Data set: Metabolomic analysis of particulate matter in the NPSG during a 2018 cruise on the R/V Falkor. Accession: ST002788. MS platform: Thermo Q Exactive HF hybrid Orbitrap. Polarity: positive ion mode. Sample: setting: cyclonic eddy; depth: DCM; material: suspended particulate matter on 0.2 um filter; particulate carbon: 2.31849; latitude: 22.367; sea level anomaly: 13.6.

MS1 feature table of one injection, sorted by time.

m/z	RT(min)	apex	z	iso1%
105.045	0.07	1.7e5	-	-
228.069	0.07	7.0e4	-	-
170.027	0.07	5.1e4	-	-
213.283	0.07	4.1e4	-	-
214.901	0.07	4.0e4	-	-
76.040	0.09	2.3e5	-	-
202.109	0.09	1.9e5	-	-
93.022	0.09	1.7e5	-	-
97.040	0.09	9.2e4	-	-
101.035	0.09	6.8e4	-	-
90.056	0.09	4.2e4	-	-
69.045	0.11	1.3e5	-	-
125.108	0.13	2.2e5	-	-
117.103	0.13	2.2e5	-	-
100.113	0.13	2.1e5	-	-
236.150	0.13	1.3e5	-	-
216.124	0.13	1.2e5	-	-
264.181	0.14	2.1e5	-	-
340.882	0.14	2.0e5	-	-
232.155	0.14	1.9e5	-	-
123.092	0.14	1.8e5	-	-
260.222	0.14	1.7e5	-	-
350.254	0.14	1.6e5	-	-
374.254	0.14	1.5e5	-	-
234.170	0.14	9.0e4	-	-
288.181	0.16	2.6e5	-	-
274.202	0.16	2.5e5	-	-
404.265	0.16	2.4e5	-	-
246.170	0.16	2.3e5	-	-
438.271	0.16	2.3e5	-	-
304.212	0.16	2.3e5	-	-
284.197	0.16	2.0e5	-	-
360.238	0.16	2.0e5	-	-
260.186	0.16	1.9e5	-	-
436.255	0.16	1.9e5	-	-
434.275	0.16	1.4e5	-	-
346.186	0.16	1.4e5	-	-
388.233	0.16	1.3e5	-	-
464.286	0.16	1.3e5	-	-
262.202	0.16	1.1e5	-	-
